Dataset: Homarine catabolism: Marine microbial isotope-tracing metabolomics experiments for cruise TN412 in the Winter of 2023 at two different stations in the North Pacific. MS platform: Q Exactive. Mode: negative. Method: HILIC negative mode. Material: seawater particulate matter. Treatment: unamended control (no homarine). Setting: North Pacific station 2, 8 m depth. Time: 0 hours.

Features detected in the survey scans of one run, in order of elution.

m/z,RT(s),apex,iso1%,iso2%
97.040,215,1.6e5,-,-
76.987,215,1.5e5,-,-
174.078,215,1.3e5,-,-
107.037,215,8.9e4,-,-
210.078,215,8.9e4,-,-
123.019,215,6.0e4,-,-
117.019,215,4.8e4,-,-
157.011,215,4.5e4,-,-
200.057,215,4.0e4,-,-
133.991,216,4.4e4,-,-
337.906,219,5.0e4,-,-
99.008,219,3.9e4,-,-
171.138,221,5.7e4,-,-
212.018,221,4.7e4,-,-
148.112,222,4.4e4,-,-
272.019,222,4.0e4,-,-
283.630,222,3.9e4,-,-
206.163,224,4.6e4,-,-
246.930,225,3.9e4,-,-
61.027,226,7.5e4,-,-
230.105,226,4.4e4,-,-
114.935,227,6.0e4,-,-
172.957,227,4.2e4,-,-
112.998,227,3.8e4,-,-
175.062,228,1.9e5,-,-
133.040,228,9.9e4,-,-
110.024,228,6.2e4,-,-
94.003,228,5.2e4,-,-
199.073,228,4.5e4,-,-
172.070,228,4.4e4,-,-
189.089,228,4.0e4,-,-
131.035,229,3.8e5,-,-
146.071,229,1.6e5,-,-
216.089,229,7.9e4,-,-
117.045,229,5.2e4,-,-
138.030,229,4.3e4,-,-
163.062,231,3.7e5,-,-
110.035,231,3.7e5,-,-
118.040,231,3.7e5,-,-
61.001,231,2.8e5,-,-
99.019,231,1.7e5,-,-
116.024,231,1.6e5,-,-
76.987,231,1.5e5,-,-
161.082,231,1.4e5,-,-
198.078,231,1.4e5,-,-
184.062,231,9.5e4,-,-
173.046,231,8.1e4,-,-
79.029,231,7.1e4,-,-
158.046,231,6.9e4,-,-
139.050,231,6.8e4,-,-
150.030,231,5.9e4,-,-
193.073,231,4.6e4,-,-
237.089,231,4.4e4,-,-
71.013,231,4.2e4,-,-
112.984,231,4.2e4,-,-
201.089,231,4.1e4,-,-
243.100,231,4.0e4,-,-
66.008,232,2.6e5,-,-
134.071,232,1.7e5,-,-
196.062,232,4.6e4,-,-
227.105,232,4.6e4,-,-
84.027,233,5.9e4,-,-
99.055,233,4.7e4,-,-
115.029,235,6.4e4,-,-
117.019,235,5.5e4,-,-
142.040,235,4.9e4,-,-
124.051,236,2.6e5,-,-
135.067,236,1.4e5,-,-
162.078,236,1.2e5,-,-
136.990,236,5.9e4,-,-
134.046,236,5.4e4,-,-
119.035,236,4.8e4,-,-
147.030,236,4.5e4,-,-
146.054,236,4.0e4,-,-
138.066,236,2.1e5,-,-
171.138,236,4.6e4,-,-
112.039,237,6.9e4,-,-
116.927,240,1.6e5,-,-
205.159,240,1.5e5,-,-
112.050,240,4.1e4,-,-
61.027,241,7.5e4,-,-
61.017,242,2.2e5,-,-
137.046,242,6.1e4,-,-
72.008,242,6.0e4,-,-
72.992,242,5.4e4,-,-
211.912,243,6.1e4,-,-
127.039,243,4.6e4,-,-
61.115,248,1.4e5,-,-
228.089,249,5.8e4,-,-
199.073,249,5.4e4,-,-
191.057,250,4.6e4,-,-
80.916,250,4.0e4,-,-
283.630,251,3.8e4,-,-
120.019,253,6.5e4,-,-
87.044,254,2.8e5,-,-
61.017,254,2.2e5,-,-
61.002,254,2.0e5,-,-
137.035,254,1.3e5,-,-
104.024,254,7.7e4,-,-
93.045,254,7.0e4,-,-
61.027,254,6.7e4,-,-
61.037,254,4.9e4,-,-
124.014,254,4.4e4,-,-
325.185,254,4.0e4,-,-
131.043,254,3.9e4,-,-
124.051,255,2.9e5,-,-
175.062,255,2.1e5,-,-
67.029,255,2.0e5,-,-
108.019,255,1.7e5,-,-
161.046,255,9.9e4,-,-
119.024,255,9.0e4,-,-
147.030,255,6.1e4,-,-
112.051,255,5.5e4,-,-
150.030,255,4.7e4,-,-
95.975,255,4.3e4,-,-
71.013,255,4.3e4,-,-
187.073,255,4.2e4,-,-
200.057,255,3.8e4,-,-
61.036,257,5.5e4,-,-
101.023,257,4.7e4,-,-
61.043,258,3.9e4,-,-
166.957,259,6.0e4,-,-
160.972,259,4.1e4,-,-
201.078,260,6.3e4,-,-
114.935,261,6.8e4,-,-
180.957,261,4.9e4,-,-
61.017,262,3.5e5,-,-
249.098,262,7.2e4,-,-
61.006,262,5.5e4,-,-
61.027,263,7.8e4,-,-
119.060,263,1.2e5,-,-
204.088,263,7.1e4,-,-
139.050,263,4.3e4,-,-
110.975,264,1.0e5,-,-
122.024,264,7.2e4,-,-
134.059,264,7.0e4,-,-
188.093,264,6.5e4,-,-
239.106,264,5.1e4,-,-
241.084,264,3.9e4,-,-
61.037,267,5.1e4,-,-
221.154,267,4.4e4,-,-
148.112,267,4.0e4,-,-
82.953,269,3.3e5,-,-
111.055,269,2.9e5,-,-
138.066,269,2.1e5,-,-
135.067,269,1.8e5,-,-
108.019,269,1.7e5,-,-
76.987,269,1.4e5,-,-
125.035,269,1.4e5,-,-
84.019,269,1.1e5,-,-
84.027,269,6.3e4,-,-
199.170,269,4.8e4,-,-
283.630,269,4.2e4,-,-
84.950,270,1.2e5,-,-
246.930,270,3.9e4,-,-
103.039,271,1.1e5,-,-
154.086,272,6.7e4,-,-
201.089,272,6.0e4,-,-
146.024,272,5.5e4,-,-
212.018,272,4.6e4,-,-
136.051,273,4.0e5,-,-
130.040,273,4.0e5,-,-
163.062,273,3.9e5,-,-
171.067,273,3.8e5,-,-
123.055,273,3.6e5,-,-
157.051,273,3.6e5,-,-
150.066,273,3.4e5,-,-
147.067,273,3.4e5,-,-
148.051,273,3.3e5,-,-
66.008,273,3.0e5,-,-
110.035,273,2.9e5,-,-
159.067,273,2.8e5,-,-
90.009,273,2.8e5,-,-
95.024,273,2.7e5,-,-
124.051,273,2.7e5,-,-
122.035,273,2.7e5,-,-
186.078,273,2.5e5,-,-
162.067,273,2.3e5,-,-
175.062,273,2.2e5,-,-
173.082,273,2.1e5,-,-
96.056,273,2.0e5,-,-
172.062,273,2.0e5,-,-
108.056,273,2.0e5,-,-
144.056,273,2.0e5,-,-
121.040,273,1.8e5,-,-
146.071,273,1.8e5,-,-
177.078,273,1.7e5,-,-
189.078,273,1.6e5,-,-
134.071,273,1.6e5,-,-
93.008,273,1.6e5,-,-
69.008,273,1.5e5,-,-
198.078,273,1.5e5,-,-
89.013,273,1.4e5,-,-
149.046,273,1.4e5,-,-
161.082,273,1.2e5,-,-
187.062,273,1.2e5,-,-
216.089,273,1.2e5,-,-
135.055,273,1.2e5,-,-
160.051,273,1.1e5,-,-
133.040,273,1.1e5,-,-
174.078,273,1.1e5,-,-
160.062,273,1.1e5,-,-
225.089,273,1.0e5,-,-
161.046,273,1.0e5,-,-
190.073,273,9.9e4,-,-
202.073,273,9.7e4,-,-
185.082,273,9.6e4,-,-
119.024,273,9.6e4,-,-
148.062,273,9.5e4,-,-
203.093,273,9.0e4,-,-
174.067,273,8.3e4,-,-
158.046,273,8.2e4,-,-
135.030,273,8.2e4,-,-
165.077,273,8.2e4,-,-
146.035,273,8.0e4,-,-
156.056,273,7.9e4,-,-
123.067,273,7.8e4,-,-
164.082,273,7.1e4,-,-
140.046,273,7.1e4,-,-
143.035,273,7.0e4,-,-
164.046,273,7.0e4,-,-
95.060,273,6.7e4,-,-
150.030,273,6.1e4,-,-
138.019,273,6.1e4,-,-
117.020,273,5.9e4,-,-
115.029,273,5.9e4,-,-
191.057,273,5.7e4,-,-
187.073,273,5.5e4,-,-
110.024,273,5.3e4,-,-
129.091,273,4.9e4,-,-
137.071,273,4.2e4,-,-
99.055,273,4.1e4,-,-
76.003,273,3.9e4,-,-
61.017,274,1.8e5,-,-
99.019,274,1.3e5,-,-
98.035,274,8.7e4,-,-
178.061,274,4.6e4,-,-
214.081,276,1.3e5,-,-
95.975,276,3.8e4,-,-
148.051,278,2.4e5,-,-
61.002,280,2.1e5,-,-
312.012,280,4.9e4,-,-
96.959,280,3.9e4,-,-
151.050,281,4.1e4,-,-
157.011,281,3.9e4,-,-
134.046,282,8.8e4,-,-
325.184,282,4.1e4,-,-
131.035,283,3.7e5,-,-
134.035,283,3.2e5,-,-
147.067,283,3.1e5,-,-
138.066,283,1.9e5,-,-
144.056,283,1.8e5,-,-
175.062,283,1.8e5,-,-
97.040,283,1.6e5,-,-
114.019,283,1.0e5,-,-
201.078,283,6.8e4,-,-
85.040,283,5.4e4,-,-
238.127,283,4.8e4,-,-
115.050,283,4.6e4,-,-
212.876,283,3.9e4,-,-
110.035,284,3.8e5,-,-
159.067,284,3.6e5,-,-
122.035,284,3.3e5,-,-
66.008,284,3.0e5,-,-
65.997,284,2.9e5,-,-
95.024,284,2.7e5,-,-
177.077,284,1.9e5,-,-
134.071,284,1.8e5,-,-
108.056,284,1.8e5,-,-
108.019,284,1.6e5,-,-
173.046,284,1.2e5,-,-
184.062,284,1.1e5,-,-
122.071,284,9.5e4,-,-
151.062,284,8.4e4,-,-
94.040,284,8.2e4,-,-
120.019,284,8.1e4,-,-
117.020,284,6.4e4,-,-
243.100,284,5.5e4,-,-
137.071,284,5.1e4,-,-
239.105,284,4.5e4,-,-
164.065,284,4.3e4,-,-
121.059,284,4.1e4,-,-
107.036,285,4.1e5,-,-
155.001,286,1.2e5,-,-
114.935,286,6.0e4,-,-
473.283,286,5.1e4,-,-
337.906,286,4.5e4,-,-
77.968,286,3.8e4,-,-
184.007,287,5.0e4,-,-
246.930,287,3.8e4,-,-
61.004,289,6.6e4,-,-
61.027,292,7.7e4,-,-
272.019,292,4.1e4,-,-
80.916,292,4.1e4,-,-
138.030,293,6.3e4,-,-
211.073,293,5.3e4,-,-
134.059,293,5.3e4,-,-
146.054,293,4.0e4,-,-
128.034,293,3.9e4,-,-
87.008,295,8.1e4,-,-
125.071,295,4.2e4,-,-
78.966,295,3.8e4,-,-
137.046,296,5.6e4,-,-
166.957,297,4.9e4,-,-
101.023,297,4.6e4,-,-
311.169,298,4.1e4,-,-
61.017,299,2.2e5,-,-
140.965,299,4.8e4,-,-
237.089,299,3.8e4,-,-
115.039,301,1.1e5,-,-
227.105,302,4.4e4,-,-
61.017,304,3.4e5,-,-
272.019,304,3.9e4,-,-
294.904,305,4.3e4,-,-
283.630,305,3.9e4,-,-
214.082,306,1.4e5,-,-
170.996,306,7.2e4,-,-
180.957,306,4.2e4,-,-
61.004,307,6.0e4,-,-
148.112,307,4.6e4,-,-
246.930,307,4.1e4,-,-
115.075,309,1.4e5,-,-
96.984,309,3.9e4,-,-
122.035,311,3.1e5,-,-
95.024,311,2.9e5,-,-
134.071,311,1.6e5,-,-
162.078,311,1.6e5,-,-
201.078,311,9.4e4,-,-
109.051,311,9.0e4,-,-
151.062,311,8.0e4,-,-
117.020,311,7.6e4,-,-
199.073,311,6.6e4,-,-
201.089,311,5.4e4,-,-
119.035,311,5.4e4,-,-
110.024,311,4.8e4,-,-
187.073,311,4.5e4,-,-
178.061,311,4.4e4,-,-
137.071,311,4.1e4,-,-
65.997,311,3.1e5,-,-
84.019,311,9.8e4,-,-
96.008,311,7.0e4,-,-
94.040,311,6.7e4,-,-
85.039,311,6.3e4,-,-
97.003,311,4.2e4,-,-
179.057,311,4.1e4,-,-
144.056,312,2.0e5,-,-
89.013,312,1.7e5,-,-
116.024,312,1.6e5,-,-
135.055,312,1.4e5,-,-
133.040,312,1.4e5,-,-
160.051,312,1.0e5,-,-
213.089,312,9.0e4,-,-
113.035,312,8.0e4,-,-
135.030,312,7.9e4,-,-
138.030,312,6.7e4,-,-
134.059,312,6.6e4,-,-
237.089,312,6.2e4,-,-
146.054,312,5.8e4,-,-
125.071,312,5.6e4,-,-
227.105,312,5.4e4,-,-
230.105,312,5.0e4,-,-
211.073,312,4.9e4,-,-
170.047,312,4.5e4,-,-
176.057,312,4.5e4,-,-
176.093,312,4.4e4,-,-
112.039,312,4.4e4,-,-
200.057,312,4.3e4,-,-
242.105,312,4.2e4,-,-
99.055,312,4.2e4,-,-
72.008,312,4.1e4,-,-
172.070,312,3.9e4,-,-
67.029,313,2.0e5,-,-
108.019,313,2.0e5,-,-
135.067,313,1.6e5,-,-
94.003,313,6.9e4,-,-
149.082,313,5.8e4,-,-
169.051,313,5.5e4,-,-
146.024,313,4.6e4,-,-
119.048,313,4.6e4,-,-
147.056,313,4.6e4,-,-
100.003,313,4.2e4,-,-
252.100,313,4.0e4,-,-
76.987,314,2.7e5,-,-
87.044,314,2.4e5,-,-
73.016,314,5.3e4,-,-
191.057,314,4.2e4,-,-
212.017,315,4.8e4,-,-
143.035,315,4.3e4,-,-
80.916,315,4.3e4,-,-
61.001,316,2.5e5,-,-
71.013,317,6.3e4,-,-
90.009,320,3.0e5,-,-
93.000,320,2.9e5,-,-
148.062,320,1.1e5,-,-
135.970,320,7.6e4,-,-
74.990,320,6.0e4,-,-
121.059,320,5.7e4,-,-
193.073,320,4.8e4,-,-
226.954,320,3.8e4,-,-
61.017,321,3.5e5,-,-
